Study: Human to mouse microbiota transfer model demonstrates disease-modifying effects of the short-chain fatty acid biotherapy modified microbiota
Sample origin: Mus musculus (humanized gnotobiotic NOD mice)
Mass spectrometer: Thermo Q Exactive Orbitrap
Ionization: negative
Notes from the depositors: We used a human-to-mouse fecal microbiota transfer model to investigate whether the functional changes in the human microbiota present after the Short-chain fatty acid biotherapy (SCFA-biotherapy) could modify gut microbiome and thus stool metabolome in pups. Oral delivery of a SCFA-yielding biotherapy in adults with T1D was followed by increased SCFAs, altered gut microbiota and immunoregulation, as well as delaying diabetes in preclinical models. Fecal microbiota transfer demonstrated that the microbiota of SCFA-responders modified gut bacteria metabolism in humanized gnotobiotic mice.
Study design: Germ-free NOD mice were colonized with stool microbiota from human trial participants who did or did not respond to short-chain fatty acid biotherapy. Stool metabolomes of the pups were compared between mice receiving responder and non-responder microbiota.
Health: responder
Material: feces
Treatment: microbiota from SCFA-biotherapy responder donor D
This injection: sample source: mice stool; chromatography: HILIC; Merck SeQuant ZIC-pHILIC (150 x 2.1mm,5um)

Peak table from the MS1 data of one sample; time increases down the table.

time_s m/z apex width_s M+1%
292 440.210 2.0e6 5 -
292 261.171 1.9e6 7 -
292 157.087 1.8e6 8 -
292 446.157 1.8e6 5 -
292 193.070 1.7e6 5 -
292 375.202 1.7e6 5 -
292 301.165 1.7e6 14 -
292 339.180 1.7e6 6 -
292 202.076 1.7e6 10 -
292 341.173 1.5e6 8 -
292 363.238 1.5e6 8 -
292 357.213 1.4e6 5 -
292 345.168 1.4e6 10 -
292 603.324 1.4e6 5 -
292 207.086 1.3e6 9 -
292 207.616 1.3e6 5 -
292 370.197 1.3e6 10 -
292 227.093 1.2e6 28 -
292 231.588 1.2e6 6 -
292 179.100 1.2e6 10 -
292 255.051 1.1e6 49 -
292 263.059 1.1e6 37 -
292 227.104 1.1e6 14 -
292 303.182 1.1e6 13 -
292 259.120 1.0e6 6 -
292 276.089 1.0e6 12 -
292 639.315 1.0e6 5 -
292 393.264 9.8e5 8 -
292 229.108 9.6e5 5 -
292 267.087 9.2e5 19 -
292 355.152 8.9e5 9 -
292 162.023 8.7e5 10 -
292 318.098 8.6e5 26 -
292 154.062 8.3e5 9 -
292 291.087 7.6e5 18 -
292 392.135 7.6e5 12 -
292 236.092 7.3e5 18 -
292 210.115 6.9e5 14 -
293 229.156 2.6e6 9 -
293 232.114 2.6e6 5 -
293 235.152 2.2e6 5 -
293 289.165 2.1e6 10 -
293 300.193 1.8e6 8 -
293 199.089 1.4e6 6 -
293 279.088 1.3e6 16 -
293 435.177 1.3e6 8 -
293 321.146 1.3e6 20 -
293 369.192 1.2e6 6 -
293 279.123 1.1e6 14 -
293 268.083 1.0e6 25 -
293 351.217 9.5e5 14 -
293 436.208 9.4e5 19 -
293 324.109 9.3e5 16 -
293 182.082 8.5e5 17 -
293 266.103 8.5e5 17 -
293 320.114 8.0e5 23 -
293 376.142 7.7e5 7 -
294 315.158 1.8e6 11 -
294 269.127 1.8e6 4 -
294 278.103 1.8e6 15 -
294 349.202 1.7e6 16 -
294 421.161 1.2e6 18 -
294 239.614 1.1e6 5 -
294 297.146 1.1e6 15 -
294 316.187 1.1e6 14 -
294 306.098 1.1e6 31 -
294 335.162 1.0e6 10 -
294 291.181 1.0e6 7 -
294 379.151 9.3e5 16 -
294 356.183 9.2e5 9 -
294 467.167 8.8e5 16 -
294 187.098 8.1e5 10 -
294 217.601 8.0e5 14 -
294 366.119 7.8e5 15 -
294 219.588 7.5e5 4 -
295 381.228 2.0e6 18 -
295 185.106 1.4e6 8 -
295 404.195 1.3e6 5 -
295 284.114 1.3e6 19 -
295 308.113 1.2e6 28 -
295 257.067 1.1e6 17 -
295 239.104 9.7e5 13 -
295 241.119 9.2e5 15 -
295 394.170 6.7e5 14 -
295 294.147 6.7e5 10 -
295 268.119 6.7e5 11 -
296 371.220 2.0e6 14 -
296 314.125 9.5e5 13 -
296 309.098 9.2e5 25 -
296 348.109 9.2e5 13 -
296 255.087 8.0e5 30 -
296 215.129 7.8e5 12 -
296 304.082 7.1e5 38 -
296 333.110 6.9e5 5 -
296 407.148 6.0e5 12 -
296 353.172 3.1e6 15 31
296 293.067 2.1e6 20 -
296 129.056 1.6e6 20 -
296 200.093 1.5e6 15 -
296 250.072 1.4e6 71 -
296 337.092 1.1e6 40 -
296 175.098 8.8e5 14 -
296 315.100 8.3e5 15 -
296 179.082 6.9e5 6 -
297 381.192 2.2e6 15 -
297 307.083 9.9e5 19 -
297 281.067 9.3e5 69 -
297 291.054 8.3e5 45 -
297 350.125 6.9e5 29 -
298 488.240 2.1e6 23 -
298 254.102 1.8e6 19 -
298 235.062 6.1e5 59 -
298 301.074 5.8e5 17 -
298 565.283 5.5e5 9 -
298 257.239 5.4e5 14 -
298 433.332 5.0e5 26 -
298 300.263 4.9e5 10 -
298 420.129 4.1e5 5 -
299 256.065 2.2e6 22 -
299 293.151 1.2e6 25 -
299 426.160 9.9e5 15 -
299 465.303 9.1e5 21 -
299 483.313 7.2e5 12 -
299 339.072 6.7e5 13 -
299 472.351 5.4e5 39 -
299 378.157 4.9e5 5 -
300 325.093 1.2e6 61 -
300 199.109 9.3e5 11 -
300 290.116 8.3e5 12 -
300 311.126 6.4e5 11 -
300 282.098 6.3e5 69 -
300 353.087 4.9e5 61 -
300 183.103 4.6e5 23 -
300 215.093 4.0e5 61 -
300 254.221 3.4e5 15 -
301 229.119 9.9e5 18 -
301 322.130 9.3e5 25 -
301 363.181 8.1e5 19 -
301 274.130 6.9e5 20 -
301 258.082 5.8e5 10 -
301 455.353 5.3e5 30 -
301 347.077 5.0e5 48 -
301 352.176 5.0e5 6 -
301 184.098 4.9e5 24 -
301 197.118 4.7e5 7 -
302 269.103 1.5e6 21 -
302 114.069 6.2e5 25 -
302 331.152 5.5e5 17 -
302 186.114 4.9e5 19 -
303 182.046 2.5e6 15 -
303 299.150 1.7e6 28 -
303 287.150 1.6e6 37 -
303 365.136 1.4e6 23 -
303 294.098 1.4e6 82 -
303 208.062 1.2e6 22 -
303 351.156 7.2e5 20 -
303 321.098 6.4e5 22 -
303 280.119 5.2e5 64 -
303 249.043 4.5e5 54 -
304 180.067 8.8e5 20 -
304 304.095 6.8e5 15 -
304 230.139 5.8e5 10 -
304 292.119 4.7e5 17 -
304 410.229 4.4e5 42 -
304 425.250 4.3e5 32 -
304 375.156 4.3e5 15 -
304 258.098 3.7e5 6 -
304 257.103 3.4e5 8 -
305 347.136 2.2e6 17 -
305 270.098 1.1e6 45 -
305 252.088 8.5e5 39 -
305 378.119 8.4e5 45 -
305 338.124 8.2e5 19 -
305 315.125 7.9e5 20 -
305 228.088 7.6e5 39 -
305 212.093 6.9e5 19 -
305 351.108 6.4e5 13 -
305 323.626 6.0e5 20 -
305 275.162 5.1e5 10 -
305 280.264 5.1e5 25 -
305 549.236 4.9e5 12 -
305 361.162 4.9e5 20 -
305 263.071 4.5e5 15 -
305 358.197 4.3e5 5 -
305 322.275 4.3e5 19 -
305 329.232 4.2e5 13 -
305 224.057 4.2e5 9 -
305 324.291 3.8e5 5 -
305 211.134 3.7e5 13 -
306 238.072 2.2e6 25 -
306 311.077 1.2e6 37 -
306 257.138 9.8e5 15 -
306 192.067 8.3e5 30 -
306 322.093 7.8e5 26 -
306 245.049 7.3e5 27 -
306 341.088 7.2e5 75 -
306 271.119 6.1e5 18 -
306 390.119 4.8e5 7 -
306 167.020 4.4e5 14 -
306 271.046 4.2e5 12 -
306 240.088 8.9e5 33 -
306 476.278 8.8e5 27 -
306 284.078 6.0e5 33 -
306 300.109 5.0e5 70 -
306 281.102 4.9e5 10 -
306 235.170 4.7e5 7 -
306 554.139 4.1e5 18 -
306 392.135 3.9e5 12 -
306 233.103 3.8e5 7 -
307 295.082 2.0e6 35 -
307 244.083 1.6e6 25 -
307 186.077 1.2e6 31 -
307 131.071 1.0e6 19 -
307 304.615 8.3e5 32 -
307 297.041 8.3e5 46 -
307 254.067 5.5e5 20 -
307 363.146 5.4e5 27 -
307 299.075 4.0e5 63 -
307 310.129 4.0e5 4 -
307 218.047 3.5e5 14 -
307 303.073 3.1e5 20 -
308 475.371 9.0e5 47 -
308 377.218 7.4e5 35 -
308 193.051 4.9e5 14 -
308 361.140 4.8e5 45 -
308 504.341 3.6e5 35 -
308 343.176 2.9e5 7 -
309 459.375 1.2e6 37 -
309 360.109 7.2e5 18 -
309 225.077 7.1e5 72 -
309 252.135 5.3e5 15 -
309 376.104 5.2e5 26 -
309 293.115 5.1e5 8 -
309 281.046 4.1e5 29 -
309 265.120 4.0e5 35 -
309 229.108 3.9e5 10 -
309 255.099 3.5e5 5 -
309 261.077 3.0e5 7 -
310 501.356 4.2e5 7 -
310 303.181 4.2e5 11 -
310 285.146 3.6e5 5 -
310 96.970 3.6e5 77 -
310 309.062 3.0e5 14 -
310 267.136 3.0e5 9 -
310 215.058 3.0e5 12 -
311 225.088 7.4e5 35 -
311 262.072 7.1e5 84 -
311 286.093 6.0e5 74 -
311 517.353 5.8e5 46 -
311 359.124 4.7e5 26 -
311 259.119 4.3e5 34 -
311 480.308 4.1e5 15 -
311 298.093 4.1e5 56 -
311 167.035 3.4e5 7 -
311 234.110 3.4e5 7 -
311 359.146 3.3e5 7 -
312 279.100 6.2e5 8 -
312 380.178 3.7e5 20 -
313 379.103 7.7e5 27 -
313 327.121 6.8e5 30 -
313 230.103 5.9e5 61 -
313 191.056 4.0e5 15 -
313 333.191 3.4e5 55 -
314 391.286 6.3e5 5 -
314 307.071 5.5e5 24 -
314 284.648 3.9e5 11 -
314 241.145 3.1e5 11 -
314 169.098 2.8e5 9 -
315 405.050 1.1e6 50 -
315 289.192 3.8e5 57 -
315 197.118 2.8e5 15 -
316 229.145 1.6e6 37 -
316 242.091 1.3e6 43 -
316 314.109 4.6e5 28 -
316 375.202 4.2e5 14 -
316 181.051 3.9e5 68 -
316 358.197 3.6e5 7 -
316 326.124 3.5e5 16 -
316 311.162 3.4e5 15 -
316 315.145 6.4e5 32 -
316 195.066 4.5e5 54 -
316 181.069 4.4e5 22 -
316 302.172 4.0e5 37 -
316 235.171 3.5e5 5 -
316 231.088 3.2e5 14 -
317 288.190 3.0e6 60 -
317 247.119 1.1e6 62 -
317 266.067 4.7e5 67 -
317 248.058 4.3e5 48 -
317 341.172 3.8e5 14 -
317 311.126 3.6e5 8 -
317 269.624 3.5e5 9 -
317 169.087 3.4e5 8 -
317 210.126 2.9e5 10 -
318 190.054 1.2e6 57 -
318 197.082 4.0e5 54 -
318 363.109 3.8e5 7 -
318 391.175 3.3e5 13 -
318 267.123 3.1e5 21 -
318 321.062 2.8e5 5 -
318 215.129 2.8e5 7 -
319 315.071 3.3e5 43 -
319 464.313 3.2e5 14 -
320 491.367 5.7e5 48 -
320 363.071 2.8e5 7 -
321 522.245 4.1e5 28 -
321 143.108 3.9e5 25 -
322 265.092 8.4e5 49 -
322 218.047 3.6e5 18 -
322 457.342 3.5e5 10 -
322 466.293 3.4e5 6 -
322 209.118 3.1e5 9 -
322 320.077 2.8e5 5 -
322 450.225 2.8e5 12 -
323 158.082 9.2e5 72 -
323 260.114 8.9e5 70 -
323 304.119 4.7e5 30 -
323 411.237 4.2e5 21 -
323 501.357 4.1e5 22 -
323 368.135 2.8e5 5 -
324 257.103 3.1e5 14 -
324 291.645 3.0e5 17 -
325 605.405 4.7e5 38 -
325 125.900 4.3e5 42 -
325 243.171 3.9e5 28 -
325 203.083 3.9e5 6 -
326 267.135 3.4e5 12 -
326 298.131 5.3e5 24 -
326 465.323 4.2e5 8 -
326 239.093 3.2e5 35 -
327 123.902 7.7e5 52 -
327 285.058 6.4e5 21 -
327 329.067 4.0e5 35 -
327 114.936 3.1e5 21 -
327 389.165 3.1e5 5 -
328 301.144 1.1e6 62 29
328 338.088 3.4e5 20 -
328 340.103 3.2e5 11 -
329 284.647 4.7e5 16 -
329 407.147 2.7e5 12 -
330 365.087 3.6e5 21 -
330 191.057 2.8e5 6 -
330 330.100 2.7e5 10 -
331 138.056 3.5e5 39 -
331 303.181 2.9e5 9 -
331 364.140 2.8e5 18 -
332 619.421 6.8e5 18 -
332 292.119 3.2e5 28 -
332 288.055 3.2e5 35 -
332 233.046 2.8e5 9 -
333 167.020 4.2e5 26 -
333 455.353 3.6e5 10 -
334 299.056 3.8e5 45 -
334 291.102 3.7e5 24 -
335 351.108 4.1e5 32 -
336 209.046 5.4e5 77 -
336 303.073 2.9e5 54 -
337 267.030 1.4e6 84 -
337 210.126 4.1e5 8 -
337 370.095 3.9e5 20 -
337 363.109 3.0e5 9 -
338 305.126 1.5e6 10 30
338 195.030 7.2e5 65 -
338 270.049 6.4e5 66 -
338 355.103 4.9e5 51 -
338 261.077 4.2e5 35 -
338 465.323 4.1e5 10 -
338 330.203 3.7e5 11 -
338 392.135 3.6e5 23 -
338 216.034 3.4e5 14 -
338 301.074 3.1e5 20 -
338 355.151 3.0e5 7 -
338 263.023 3.0e5 12 -
339 267.051 1.7e6 71 -
339 242.106 1.2e6 15 -
339 315.099 7.0e5 20 35
339 301.057 6.6e5 35 -
339 409.285 6.1e5 14 -
339 287.128 6.0e5 25 -
339 235.118 5.6e5 24 -
339 304.096 5.6e5 11 -
339 383.206 5.4e5 14 -
339 299.128 5.1e5 67 -
339 219.602 5.0e5 7 -
339 366.119 4.2e5 41 -
339 365.196 3.6e5 9 -
339 380.099 3.4e5 53 -
339 315.158 3.3e5 5 -
339 274.074 3.3e5 31 -
339 531.285 3.1e5 8 -
339 199.098 2.9e5 22 -
340 377.197 1.8e6 12 36
340 209.082 1.4e6 21 -
340 115.076 1.1e6 9 -
340 163.040 4.5e5 19 -
340 291.087 3.8e5 20 -
340 207.067 3.3e5 45 -
340 485.221 3.2e5 6 -
340 331.151 3.1e5 25 -
340 316.084 3.0e5 5 -
